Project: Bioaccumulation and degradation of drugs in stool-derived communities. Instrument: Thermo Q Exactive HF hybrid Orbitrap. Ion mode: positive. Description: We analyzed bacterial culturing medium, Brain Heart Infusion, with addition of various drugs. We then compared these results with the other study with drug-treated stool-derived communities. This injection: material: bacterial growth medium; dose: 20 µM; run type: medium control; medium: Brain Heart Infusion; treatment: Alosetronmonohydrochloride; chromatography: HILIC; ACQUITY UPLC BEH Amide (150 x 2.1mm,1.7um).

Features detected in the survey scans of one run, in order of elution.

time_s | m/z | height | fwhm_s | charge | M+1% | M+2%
20 | 72.0812 | 4.6e6 | 1 | - | - | -
20 | 464.7225 | 3.1e6 | 1 | 1 | 13 | 17
20 | 115.1232 | 3.0e6 | 1 | - | - | -
20 | 140.9618 | 2.5e6 | 2 | - | - | -
20 | 88.0760 | 2.3e6 | 1 | - | - | -
20 | 142.9591 | 2.2e6 | 2 | - | - | -
20 | 111.9686 | 2.1e6 | 2 | - | - | -
20 | 313.1437 | 1.9e6 | 3 | - | - | -
20 | 233.9149 | 1.7e6 | 1 | - | - | -
20 | 235.9130 | 1.6e6 | 1 | - | - | -
20 | 137.1074 | 1.6e6 | 1 | - | - | -
20 | 145.9543 | 1.3e6 | 3 | - | - | -
20 | 100.9324 | 1.2e6 | 2 | - | - | -
20 | 259.8940 | 1.1e6 | 1 | - | - | -
20 | 291.8844 | 9.0e5 | 2 | - | - | -
20 | 95.9738 | 8.7e5 | 2 | - | - | -
20 | 130.0976 | 8.5e5 | 2 | - | - | -
20 | 462.7272 | 6.8e5 | 2 | 1 | 26 | -
20 | 368.7935 | 6.5e5 | 2 | - | - | -
20 | 114.9644 | 6.1e5 | 2 | - | - | -
20 | 70.0656 | 5.8e5 | 5 | - | - | -
20 | 338.8032 | 5.3e5 | 2 | - | - | -
20 | 147.9773 | 4.7e5 | 2 | - | - | -
20 | 131.9299 | 4.6e5 | 2 | - | - | -
20 | 112.9562 | 4.5e5 | 2 | - | - | -
20 | 210.0584 | 4.5e5 | 4 | - | - | -
20 | 163.9906 | 4.3e5 | 3 | - | - | -
20 | 146.9482 | 4.1e5 | 1 | - | - | -
20 | 363.8007 | 3.9e5 | 1 | - | - | -
20 | 96.9722 | 3.9e5 | 4 | - | - | -
20 | 300.8973 | 3.7e5 | 2 | - | - | -
21 | 285.8935 | 4.3e6 | 2 | - | - | -
21 | 336.8026 | 3.3e6 | 2 | - | - | -
21 | 118.0653 | 2.4e6 | 13 | - | - | -
21 | 505.7493 | 2.1e6 | 2 | 1 | 18 | -
21 | 303.9040 | 1.8e6 | 2 | - | - | -
21 | 364.7975 | 1.5e6 | 2 | 1 | 23 | 99
21 | 180.1594 | 1.4e6 | 13 | - | - | -
21 | 72.9376 | 1.4e6 | 2 | - | - | -
21 | 286.8915 | 1.3e6 | 2 | - | - | -
21 | 161.9696 | 1.1e6 | 2 | - | - | -
21 | 130.9665 | 1.0e6 | 2 | - | - | -
21 | 116.9721 | 9.9e5 | 1 | - | - | -
21 | 145.9792 | 9.4e5 | 1 | - | - | -
21 | 240.1076 | 8.7e5 | 1 | - | - | -
21 | 304.9023 | 6.6e5 | 1 | - | - | -
21 | 108.5178 | 6.1e5 | 2 | - | - | -
21 | 360.8204 | 6.1e5 | 2 | - | - | -
21 | 212.0740 | 5.6e5 | 1 | - | - | -
21 | 98.9618 | 5.2e5 | 3 | - | - | -
21 | 270.1184 | 5.0e5 | 1 | - | - | -
21 | 209.9460 | 4.7e5 | 3 | - | - | -
21 | 503.7537 | 4.5e5 | 2 | - | - | -
21 | 314.8496 | 4.4e5 | 2 | - | - | -
21 | 163.9649 | 4.2e5 | 2 | - | - | -
21 | 160.9695 | 3.9e5 | 1 | - | - | -
21 | 158.9723 | 3.7e5 | 3 | - | - | -
21 | 142.9557 | 3.6e5 | 1 | - | - | -
21 | 140.9958 | 2.5e6 | 6 | - | - | -
21 | 181.9883 | 2.4e6 | 7 | - | - | -
21 | 405.8242 | 1.6e6 | 3 | - | - | -
21 | 128.9509 | 1.1e6 | 4 | - | - | -
21 | 142.9912 | 1.0e6 | 6 | - | - | -
21 | 107.0705 | 9.6e5 | 13 | - | - | -
21 | 332.9110 | 9.5e5 | 3 | - | - | -
21 | 377.8293 | 7.1e5 | 2 | - | - | -
21 | 89.0601 | 6.0e5 | 13 | - | - | -
21 | 177.9796 | 5.7e5 | 3 | - | - | -
21 | 400.8452 | 5.5e5 | 3 | - | - | -
21 | 279.1592 | 4.9e5 | 4 | - | - | -
21 | 384.8083 | 3.8e5 | 2 | - | - | -
21 | 313.9288 | 3.7e5 | 3 | - | - | -
21 | 135.1016 | 3.5e5 | 3 | - | - | -
21 | 200.9957 | 3.4e6 | 12 | - | - | -
21 | 589.3968 | 3.3e6 | 2 | 1 | 43 | -
21 | 326.9201 | 2.7e6 | 3 | - | - | -
21 | 166.0975 | 1.6e6 | 3 | 1 | 11 | -
21 | 536.1655 | 1.1e6 | 2 | - | - | -
21 | 188.9786 | 1.1e6 | 6 | - | - | -
21 | 708.5115 | 1.0e6 | 2 | - | - | -
21 | 327.9181 | 9.5e5 | 3 | - | - | -
21 | 171.1492 | 9.0e5 | 14 | - | - | -
21 | 680.4800 | 8.9e5 | 2 | 1 | 53 | -
21 | 433.8192 | 7.5e5 | 3 | - | - | -
21 | 137.0000 | 6.1e5 | 7 | - | - | -
21 | 318.8867 | 6.1e5 | 3 | - | - | -
21 | 355.8763 | 5.4e5 | 3 | - | - | -
21 | 207.1241 | 5.0e5 | 4 | - | - | -
21 | 125.9723 | 4.7e5 | 4 | - | - | -
21 | 663.4539 | 4.5e5 | 2 | - | - | -
21 | 419.3155 | 4.2e5 | 3 | - | - | -
21 | 185.9832 | 4.2e5 | 6 | - | - | -
21 | 137.9878 | 3.7e5 | 6 | - | - | -
21 | 96.9616 | 3.5e5 | 5 | - | - | -
22 | 110.5220 | 1.5e6 | 3 | - | - | -
22 | 199.1885 | 1.1e6 | 14 | - | - | -
22 | 129.9587 | 7.4e5 | 6 | - | - | -
22 | 654.3313 | 3.6e5 | 2 | - | - | -
22 | 488.1940 | 1.1e6 | 2 | - | - | -
23 | 205.1435 | 1.9e6 | 1 | - | - | -
23 | 125.0711 | 1.7e6 | 3 | - | - | -
23 | 477.3649 | 1.0e6 | 2 | - | - | -
23 | 605.3920 | 8.4e5 | 2 | 1 | 50 | -
23 | 325.2009 | 5.8e5 | 2 | - | - | -
23 | 374.2536 | 3.7e5 | 2 | - | - | -
23 | 660.5773 | 3.5e5 | 2 | - | - | -
23 | 351.2353 | 2.8e6 | 2 | - | - | -
23 | 338.3418 | 2.4e6 | 2 | - | - | -
23 | 60.0449 | 2.1e6 | 4 | - | - | -
23 | 87.0445 | 1.9e6 | 2 | - | - | -
23 | 220.1696 | 1.0e6 | 3 | - | - | -
23 | 226.1802 | 8.6e5 | 2 | - | - | -
23 | 158.1540 | 5.8e5 | 5 | - | - | -
23 | 384.3470 | 4.9e5 | 4 | - | - | -
23 | 179.1543 | 2.3e6 | 2 | - | - | -
23 | 213.1387 | 1.7e6 | 2 | - | - | -
23 | 155.1179 | 1.2e6 | 2 | - | - | -
23 | 352.3210 | 8.8e5 | 2 | - | - | -
23 | 393.2197 | 6.5e5 | 2 | - | - | -
23 | 239.1278 | 5.7e5 | 2 | - | - | -
23 | 188.1282 | 5.6e5 | 2 | - | - | -
23 | 228.0074 | 5.1e5 | 6 | - | - | -
23 | 163.0755 | 4.6e5 | 1 | - | - | -
24 | 459.2405 | 4.7e6 | 2 | 1 | 30 | -
24 | 331.2843 | 3.9e6 | 2 | 1 | 20 | -
24 | 559.1652 | 3.7e6 | 2 | 1 | 27 | 17
24 | 172.9564 | 3.1e6 | 2 | - | - | -
24 | 600.1919 | 3.1e6 | 2 | 1 | 36 | 31
24 | 359.3156 | 2.3e6 | 2 | - | - | -
24 | 130.0500 | 1.9e6 | 2 | - | - | -
24 | 369.2458 | 1.8e6 | 2 | - | - | -
24 | 135.0918 | 1.6e6 | 2 | - | - | -
24 | 454.2616 | 1.6e6 | 2 | - | - | -
24 | 250.1647 | 1.6e6 | 2 | - | - | -
24 | 248.1477 | 1.5e6 | 2 | - | - | -
24 | 592.3899 | 1.4e6 | 2 | - | - | -
24 | 500.2670 | 1.3e6 | 2 | - | - | -
24 | 226.0121 | 1.2e6 | 6 | - | - | -
24 | 147.1128 | 1.1e6 | 4 | - | - | -
24 | 313.2735 | 1.0e6 | 2 | - | - | -
24 | 178.1226 | 9.6e5 | 2 | - | - | -
24 | 188.0004 | 9.6e5 | 2 | - | - | -
24 | 175.1190 | 9.3e5 | 5 | - | - | -
24 | 64.0163 | 8.9e5 | 2 | - | - | -
24 | 174.9533 | 8.0e5 | 2 | - | - | -
24 | 217.1070 | 7.5e5 | 3 | - | - | -
24 | 199.9753 | 6.6e5 | 2 | - | - | -
24 | 502.2674 | 6.2e5 | 2 | - | - | -
24 | 557.1696 | 5.2e5 | 2 | - | - | -
24 | 641.2692 | 5.0e5 | 2 | - | - | -
24 | 222.1852 | 3.8e6 | 3 | 1 | 18 | -
24 | 572.1607 | 3.6e6 | 2 | 1 | 30 | 27
24 | 531.1341 | 3.5e6 | 2 | 1 | 38 | 21
24 | 373.2948 | 2.8e6 | 2 | - | - | -
24 | 234.1321 | 2.4e6 | 2 | - | - | -
24 | 426.2301 | 2.0e6 | 2 | - | - | -
24 | 472.2358 | 1.9e6 | 2 | - | - | -
24 | 348.3108 | 1.3e6 | 2 | - | - | -
24 | 381.2975 | 9.4e5 | 2 | - | - | -
24 | 336.3263 | 8.5e5 | 2 | - | - | -
24 | 376.3421 | 6.6e5 | 2 | - | - | -
24 | 341.9238 | 5.2e5 | 13 | - | - | -
24 | 239.2370 | 4.5e5 | 2 | - | - | -
24 | 290.1863 | 4.0e5 | 2 | - | - | -
25 | 345.2637 | 3.8e6 | 2 | - | - | -
25 | 355.2843 | 3.3e6 | 2 | - | - | -
25 | 395.2769 | 2.8e6 | 1 | - | - | -
25 | 281.1384 | 2.6e6 | 1 | - | - | -
25 | 311.1853 | 2.4e6 | 2 | - | - | -
25 | 135.0806 | 1.7e6 | 2 | - | - | -
25 | 91.0546 | 1.4e6 | 2 | - | - | -
25 | 401.2403 | 1.1e6 | 2 | - | - | -
25 | 262.0744 | 8.8e5 | 3 | - | - | -
25 | 285.1235 | 8.7e5 | 3 | - | - | -
25 | 150.0914 | 8.7e5 | 3 | - | - | -
25 | 149.1172 | 3.0e6 | 2 | - | - | -
25 | 151.0754 | 2.0e6 | 2 | - | - | -
25 | 473.2647 | 1.8e6 | 2 | - | - | -
25 | 228.1957 | 1.4e6 | 2 | - | - | -
25 | 146.0601 | 1.4e6 | 2 | - | - | -
25 | 73.0653 | 1.4e6 | 2 | - | - | -
25 | 209.1648 | 1.2e6 | 2 | - | - | -
25 | 105.0701 | 1.1e6 | 2 | - | - | -
25 | 164.1070 | 1.1e6 | 3 | - | - | -
25 | 251.1853 | 8.5e5 | 3 | - | - | -
25 | 322.2125 | 6.4e5 | 2 | - | - | -
25 | 198.1125 | 6.2e5 | 2 | - | - | -
25 | 186.1489 | 5.6e5 | 3 | - | - | -
25 | 168.0656 | 5.6e5 | 3 | - | - | -
25 | 240.1230 | 5.5e5 | 6 | - | - | -
25 | 142.1227 | 5.0e5 | 6 | - | - | -
25 | 194.0812 | 3.6e5 | 3 | - | - | -
25 | 227.1753 | 3.6e6 | 2 | - | - | -
25 | 181.1335 | 3.5e6 | 2 | - | - | -
25 | 111.0205 | 3.2e6 | 6 | - | - | -
25 | 207.1855 | 3.0e6 | 1 | - | - | -
25 | 430.2006 | 2.6e6 | 2 | - | - | -
25 | 138.0913 | 2.6e6 | 2 | - | - | -
25 | 231.0934 | 2.4e6 | 1 | - | - | -
25 | 393.1218 | 2.2e6 | 2 | - | - | -
